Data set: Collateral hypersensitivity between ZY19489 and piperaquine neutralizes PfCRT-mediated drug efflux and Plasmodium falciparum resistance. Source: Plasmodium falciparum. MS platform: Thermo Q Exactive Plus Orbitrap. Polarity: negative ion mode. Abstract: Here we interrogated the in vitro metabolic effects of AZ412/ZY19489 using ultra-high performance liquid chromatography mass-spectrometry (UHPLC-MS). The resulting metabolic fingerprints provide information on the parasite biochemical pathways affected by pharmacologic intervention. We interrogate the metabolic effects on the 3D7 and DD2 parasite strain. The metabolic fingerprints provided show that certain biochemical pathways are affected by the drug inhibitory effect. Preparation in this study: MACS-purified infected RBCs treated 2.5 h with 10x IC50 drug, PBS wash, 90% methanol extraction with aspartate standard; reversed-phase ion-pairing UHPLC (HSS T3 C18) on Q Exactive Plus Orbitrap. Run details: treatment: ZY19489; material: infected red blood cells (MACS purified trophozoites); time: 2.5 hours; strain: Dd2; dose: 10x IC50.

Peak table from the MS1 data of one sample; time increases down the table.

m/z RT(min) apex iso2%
389.252 20.21 6.7e4 -
354.266 20.22 5.3e5 -
402.266 20.22 2.5e5 -
476.357 20.22 2.5e5 -
433.346 20.22 2.4e5 -
406.261 20.22 2.3e5 -
344.224 20.22 2.2e5 -
451.282 20.22 1.9e5 -
364.261 20.22 1.7e5 -
497.397 20.22 1.2e5 -
514.336 20.22 1.2e5 -
445.272 20.22 7.1e4 -
374.255 20.22 6.8e4 -
443.277 20.22 6.8e4 -
427.282 20.23 6.5e5 -
477.353 20.23 4.8e5 -
515.332 20.23 2.7e5 -
403.238 20.23 1.9e5 -
254.249 20.23 1.6e5 -
491.313 20.23 1.1e5 -
493.402 20.23 7.2e4 -
416.302 20.23 7.2e4 -
262.181 20.24 6.5e5 -
265.181 20.24 4.9e5 -
337.287 20.24 3.8e5 -
375.260 20.24 7.2e4 -
441.261 20.24 7.2e4 -
373.263 20.25 2.1e5 -
264.164 20.25 1.9e5 -
455.313 20.25 1.8e5 -
692.523 20.25 1.1e5 -
420.296 20.25 8.4e4 -
471.264 20.25 8.1e4 -
654.544 20.26 6.1e5 -
439.355 20.26 3.8e5 -
451.318 20.26 3.4e5 -
509.360 20.26 2.8e5 -
371.248 20.26 2.0e5 -
567.439 20.26 1.8e5 -
513.391 20.26 1.4e5 -
333.232 20.26 9.6e4 -
427.274 20.26 9.3e4 -
304.169 20.26 9.3e4 -
313.079 20.26 9.0e4 -
375.251 20.26 8.6e4 -
474.263 20.26 7.9e4 -
521.324 20.26 7.8e4 -
424.308 20.26 7.8e4 -
503.314 20.26 7.2e4 -
417.253 20.26 7.2e4 -
565.423 20.27 2.3e5 -
425.259 20.27 1.7e5 -
320.308 20.27 1.4e5 -
448.308 20.27 1.3e5 -
351.206 20.27 1.2e5 -
391.297 20.27 1.1e5 -
257.176 20.27 1.1e5 -
562.423 20.27 1.0e5 -
345.203 20.27 9.4e4 -
395.328 20.27 8.8e4 -
436.319 20.27 7.4e4 -
331.233 20.27 7.4e4 -
373.244 20.27 6.8e4 -
328.250 20.28 4.1e5 -
376.250 20.28 2.4e5 -
495.308 20.28 9.1e4 -
465.370 20.29 4.3e5 -
288.218 20.29 3.6e5 -
296.223 20.29 3.2e5 -
467.313 20.29 2.6e5 -
335.235 20.29 2.5e5 -
365.318 20.29 1.7e5 -
447.287 20.29 1.5e5 -
415.282 20.29 1.5e5 -
498.290 20.29 1.5e5 -
411.360 20.29 1.4e5 -
269.213 20.29 1.1e5 -
447.336 20.29 1.0e5 -
344.200 20.29 9.6e4 -
527.407 20.29 9.3e4 -
380.329 20.29 9.0e4 -
366.277 20.29 8.1e4 -
467.277 20.29 7.9e4 -
426.299 20.29 7.5e4 -
313.214 20.29 7.4e4 -
385.234 20.29 7.2e4 -
415.355 20.29 7.0e4 -
372.287 20.30 4.1e5 -
405.277 20.30 3.4e5 -
295.239 20.30 2.4e5 -
431.292 20.30 1.8e5 -
351.302 20.30 1.4e5 -
454.354 20.30 1.1e5 -
317.140 20.30 1.0e5 -
327.218 20.30 1.0e5 -
459.288 20.30 8.1e4 -
430.281 20.30 7.7e4 -
258.198 20.31 2.7e5 -
492.406 20.31 2.2e5 -
350.307 20.31 1.1e5 -
334.216 20.31 9.9e4 -
350.217 20.31 9.0e4 -
327.266 20.31 7.5e4 -
401.258 20.32 5.1e5 -
644.961 20.32 4.9e5 -
439.274 20.32 2.3e5 37
432.277 20.32 1.6e5 -
308.200 20.32 1.3e5 -
443.269 20.32 1.2e5 -
388.227 20.32 1.1e5 -
616.545 20.32 1.1e5 -
349.222 20.32 1.0e5 -
393.248 20.32 8.3e4 -
273.227 20.32 7.8e4 -
301.250 20.32 7.6e4 -
428.277 20.32 7.4e4 -
523.376 20.32 6.9e4 -
403.255 20.33 1.5e5 -
358.239 20.33 1.2e5 -
408.324 20.33 1.1e5 -
365.281 20.34 4.1e5 -
479.386 20.34 3.8e5 -
436.271 20.34 1.7e5 -
373.235 20.34 9.5e4 -
338.198 20.34 7.2e4 -
274.145 20.34 7.0e4 -
455.277 20.34 6.9e4 -
264.197 20.35 5.4e5 -
368.200 20.35 2.3e5 -
398.234 20.35 1.2e5 -
426.323 20.35 1.1e5 -
511.376 20.35 8.2e4 -
397.237 20.35 8.2e4 -
377.282 20.35 8.1e4 -
398.219 20.35 7.3e4 -
310.239 20.36 6.0e5 -
355.297 20.36 5.5e5 -
464.302 20.36 4.4e5 29
281.224 20.36 3.5e5 -
571.166 20.36 2.2e5 -
263.166 20.36 2.1e5 -
416.265 20.36 9.0e4 -
383.264 20.36 8.8e4 -
315.254 20.36 8.7e4 -
373.250 20.36 8.4e4 -
268.229 20.36 7.9e4 -
408.295 20.36 7.7e4 -
265.192 20.36 7.6e4 -
354.149 20.36 7.6e4 -
294.208 20.37 3.6e5 -
338.271 20.37 2.6e5 -
291.161 20.37 2.4e5 -
361.250 20.37 2.1e5 -
445.321 20.37 1.8e5 -
329.282 20.37 1.7e5 -
370.344 20.37 1.5e5 -
429.253 20.37 1.1e5 -
323.271 20.37 9.9e4 -
441.253 20.37 7.6e4 -
465.298 20.37 5.2e5 -
294.244 20.37 2.3e5 -
285.208 20.37 1.8e5 -
377.258 20.37 1.7e5 -
313.239 20.37 1.3e5 -
367.213 20.37 1.1e5 -
373.335 20.37 8.1e4 -
486.392 20.37 8.0e4 -
254.249 20.37 7.6e4 -
480.345 20.37 6.9e4 -
476.357 20.37 6.8e4 -
453.298 20.38 3.5e5 -
424.344 20.38 2.5e5 -
429.370 20.38 2.5e5 -
386.292 20.38 8.3e4 -
339.302 20.38 7.4e4 -
307.203 20.38 7.0e4 -
484.376 20.39 2.0e5 -
434.292 20.39 1.5e5 -
460.332 20.39 1.1e5 -
275.166 20.39 9.3e4 -
358.280 20.39 8.7e4 -
337.323 20.39 7.9e4 -
835.535 20.39 7.6e4 -
334.198 20.39 7.4e4 -
448.308 20.40 6.2e5 -
332.201 20.40 2.5e5 -
405.253 20.40 2.4e5 -
556.470 20.40 1.5e5 -
378.266 20.40 1.5e5 -
447.336 20.40 8.9e4 -
508.412 20.40 8.8e4 -
431.305 20.40 7.6e4 -
370.264 20.41 5.6e5 -
385.344 20.41 2.3e5 -
334.287 20.41 1.5e5 -
430.301 20.41 9.6e4 -
286.239 20.41 8.2e4 -
410.303 20.41 7.2e4 -
387.243 20.42 5.3e5 -
465.370 20.42 5.0e5 -
446.292 20.42 3.4e5 -
414.242 20.42 1.4e5 -
380.293 20.42 1.1e5 -
343.297 20.42 7.8e4 -
398.275 20.42 7.2e4 -
408.276 20.43 5.3e5 -
413.104 20.43 3.9e5 -
277.229 20.43 1.8e5 -
473.125 20.43 1.1e5 -
341.282 20.43 9.3e4 -
484.449 20.43 9.2e4 -
497.324 20.43 7.7e4 -
412.271 20.44 3.6e5 -
434.256 20.44 1.8e5 -
386.271 20.44 1.2e5 -
509.324 20.44 7.5e4 -
302.190 20.45 3.1e5 -
487.319 20.45 1.1e5 -
550.485 20.45 1.1e5 -
304.187 20.45 9.7e4 -
492.334 20.45 9.5e4 -
330.265 20.45 8.5e4 -
769.504 20.45 8.1e4 -
422.248 20.45 7.6e4 -
411.259 20.45 7.5e4 -
349.208 20.45 7.4e4 -
398.211 20.45 7.2e4 -
371.256 20.46 6.6e5 17
376.233 20.46 5.1e5 -
745.504 20.46 4.9e5 -
407.281 20.46 3.2e5 42
537.428 20.46 3.0e5 -
309.255 20.46 2.8e5 -
375.236 20.46 2.7e5 -
345.232 20.46 2.4e5 -
426.243 20.46 2.2e5 35
347.211 20.46 2.2e5 -
481.365 20.46 1.5e5 -
467.302 20.46 1.3e5 -
257.213 20.46 1.0e5 -
386.211 20.46 9.6e4 -
347.229 20.46 8.5e4 -
400.227 20.46 8.4e4 -
359.271 20.46 7.6e4 -
449.267 20.46 7.0e4 -
387.266 20.46 6.9e4 -
820.600 20.46 6.7e4 -
424.271 20.47 4.4e5 -
505.329 20.47 1.2e5 -
443.313 20.47 1.1e5 -
401.266 20.47 1.1e5 -
459.300 20.47 1.0e5 -
771.520 20.47 1.0e5 -
401.282 20.47 1.0e5 -
417.253 20.47 8.4e4 -
471.300 20.47 8.2e4 -
333.255 20.47 7.9e4 -
388.282 20.47 7.9e4 -
493.402 20.47 7.2e4 -
466.293 20.48 2.1e5 -
308.200 20.48 1.9e5 -
268.156 20.48 1.0e5 -
399.360 20.48 9.5e4 -
473.279 20.48 9.2e4 -
624.497 20.48 8.1e4 -
461.303 20.49 3.6e5 -
416.277 20.49 3.2e5 -
444.309 20.49 7.9e4 -
390.261 20.50 1.6e5 -
383.329 20.50 1.4e5 -
417.290 20.50 8.7e4 -
346.224 20.50 8.6e4 -
334.239 20.51 5.4e5 -
437.339 20.51 2.7e5 -
277.181 20.51 1.3e5 -
474.263 20.51 1.1e5 -
529.348 20.51 1.1e5 -
630.561 20.51 1.0e5 -
372.296 20.51 9.2e4 -
410.303 20.51 7.7e4 -
442.338 20.51 6.9e4 -
449.352 20.51 6.8e4 -
305.176 20.52 1.6e5 -
360.219 20.52 1.5e5 -
419.256 20.52 7.2e4 -
398.256 20.54 2.0e5 -
455.423 20.55 4.9e5 -
416.302 20.55 1.7e5 -
407.269 20.55 1.1e5 -
398.275 20.55 8.4e4 -
291.180 20.55 7.5e4 -
433.248 20.55 7.5e4 -
466.318 20.55 7.2e4 -
320.182 20.55 7.0e4 -
333.232 20.56 2.4e5 -
345.282 20.56 1.3e5 -
525.428 20.56 9.0e4 -
436.319 20.56 8.6e4 -
335.229 20.56 7.7e4 -
262.182 20.57 4.6e5 -
466.366 20.57 3.0e5 -
422.292 20.57 2.8e5 -
297.255 20.57 1.6e5 -
554.455 20.57 1.4e5 -
257.166 20.57 1.1e5 -
457.329 20.57 9.6e4 -
393.248 20.57 7.6e4 -
465.334 20.58 4.9e5 -
307.159 20.58 4.6e5 -
375.243 20.58 4.3e5 31
385.272 20.58 3.8e5 -
441.290 20.58 1.7e5 -
408.259 20.58 1.2e5 -
421.280 20.58 9.5e4 -
544.470 20.58 7.5e4 -
339.266 20.59 2.7e5 -
458.269 20.59 1.2e5 -
375.279 20.59 9.3e4 -
407.263 20.59 7.7e4 -
360.255 20.59 6.8e4 -
354.266 20.60 6.4e5 -
465.298 20.60 5.3e5 -
417.298 20.60 9.6e4 -
441.253 20.60 9.3e4 -
694.958 20.60 9.1e4 -
324.255 20.60 9.0e4 -
336.255 20.60 3.4e5 -
422.340 20.60 3.0e5 -
335.212 20.60 2.9e5 -
298.239 20.60 2.1e5 -
482.313 20.60 1.1e5 -
414.334 20.60 1.1e5 -
364.262 20.60 1.0e5 -
372.232 20.60 9.4e4 -
381.313 20.60 7.6e4 -
337.209 20.60 7.5e4 -
469.402 20.61 3.2e5 -
495.454 20.61 1.3e5 -
315.255 20.61 1.2e5 -
508.413 20.61 9.1e4 -
302.213 20.61 7.3e4 -
405.313 20.62 2.0e5 -
331.240 20.62 7.1e4 -
297.153 20.63 4.8e5 -
554.528 20.63 3.3e5 -
494.397 20.63 1.5e5 -
491.350 20.63 1.2e5 -
257.213 20.63 9.9e4 -
380.293 20.63 8.4e4 -
456.253 20.63 8.0e4 -
453.290 20.63 7.7e4 -
442.293 20.63 7.2e4 -
440.258 20.64 6.2e5 37
464.303 20.64 4.2e5 -
441.371 20.64 2.2e5 -
467.277 20.64 1.9e5 -
363.266 20.64 1.5e5 -
375.230 20.64 7.0e4 -
368.245 20.65 4.8e5 -
374.235 20.65 2.5e5 -
254.177 20.65 1.9e5 -
410.365 20.65 9.5e4 -
267.216 20.65 9.1e4 -
352.214 20.65 8.6e4 -
429.277 20.65 7.7e4 -
372.276 20.66 1.3e5 -
295.240 20.66 7.0e4 -
407.292 20.67 3.9e5 -
254.249 20.67 2.5e5 -
423.287 20.67 2.5e5 -
439.355 20.67 2.3e5 -
415.355 20.67 2.0e5 -
429.326 20.67 1.5e5 -
400.308 20.67 1.2e5 -
267.197 20.67 1.0e5 -
483.381 20.67 6.9e4 -
393.350 20.68 6.5e5 -
433.308 20.68 6.1e5 -
397.308 20.68 5.8e5 -
425.339 20.68 5.7e5 -
378.230 20.68 4.6e5 -
475.319 20.68 2.5e5 -
469.285 20.68 1.3e5 -
313.182 20.68 1.2e5 -
373.264 20.68 1.1e5 -
537.392 20.68 1.1e5 -
392.282 20.68 8.1e4 -
372.240 20.69 9.6e4 -
420.277 20.71 3.6e5 -
362.271 20.71 2.8e5 -
398.292 20.71 2.4e5 -
493.329 20.71 2.3e5 -
366.266 20.71 2.0e5 -
328.286 20.71 1.8e5 -
401.259 20.71 1.6e5 -
437.376 20.71 1.2e5 -
492.407 20.71 1.1e5 -
345.240 20.71 9.9e4 -
426.287 20.71 8.3e4 -
374.248 20.71 7.8e4 -
